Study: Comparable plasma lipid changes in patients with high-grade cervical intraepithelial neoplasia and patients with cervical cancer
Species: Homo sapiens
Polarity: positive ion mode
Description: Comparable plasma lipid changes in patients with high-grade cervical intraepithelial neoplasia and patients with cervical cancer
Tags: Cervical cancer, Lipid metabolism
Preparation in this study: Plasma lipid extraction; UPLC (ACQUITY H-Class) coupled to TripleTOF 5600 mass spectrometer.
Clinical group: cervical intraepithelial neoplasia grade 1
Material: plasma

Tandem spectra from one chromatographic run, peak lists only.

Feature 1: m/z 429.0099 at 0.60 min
**over 10%** 429.0134; 429.0076; 331.0483
**up to 10%** 59.0653

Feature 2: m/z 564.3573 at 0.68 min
**over 10%** 564.3605; 564.3538
**up to 10%** 547.3193; 177.1099; 295.0989; 301.1341; 318.1229; 347.1627; 377.9100; 438.0179; 440.8256; 458.7769; 459.0493; 469.4086; 502.5345; 506.2439; 547.2863

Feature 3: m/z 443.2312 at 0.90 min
**over 10%** 443.2344
**up to 10%** 88.1118

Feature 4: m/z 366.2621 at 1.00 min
**over 10%** 366.2646; 366.2592; 88.1106; 88.1132; 88.1159
**up to 10%** 321.9571; 349.2903; 83.0876

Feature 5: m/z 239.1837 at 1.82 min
**over 10%** 239.1806; 89.0628; 133.0861; 195.1193; 197.1018; 154.0841; 170.0793; 177.1213; 197.0880; 197.1316

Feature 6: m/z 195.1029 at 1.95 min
**over 10%** 89.0585; 133.0825; 89.0652; 163.0335; 177.1114; 135.0718; 136.0490

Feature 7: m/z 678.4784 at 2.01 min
**over 10%** 678.4771; 678.4845
**up to 10%** 118.0870; 164.9169; 568.3269; 572.8020; 573.4481; 585.5904; 590.9500; 593.1949; 593.4048; 616.7695

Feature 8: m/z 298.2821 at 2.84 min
**over 10%** 298.2796; 266.2561; 266.2492; 256.9647; 248.2454; 266.2631
**up to 10%** 97.1007; 256.9579; 266.2446; 59.0643; 267.0336; 268.1476; 269.1550; 274.9648; 281.1349; 281.1657; 281.2652

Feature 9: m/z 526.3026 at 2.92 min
**over 10%** 526.3009; 526.3074; 104.1089; 509.3959
**up to 10%** 524.6718; 327.1982

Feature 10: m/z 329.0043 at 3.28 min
**over 10%** 329.0025; 329.0077; 252.9962; 253.0074; 174.9971; 174.9915; 98.9851; 98.9823; 174.9859; 176.9839; 176.9877; 250.9911

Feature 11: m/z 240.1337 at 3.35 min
**over 10%** 240.1334; 180.9774; 127.0881; 127.0801; 137.1288; 180.9698; 184.1195; 198.0823; 223.1462

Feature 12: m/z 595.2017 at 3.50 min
**over 10%** 595.1937; 595.2075; 59.0696; 59.0598
**up to 10%** 577.5029; 578.4744
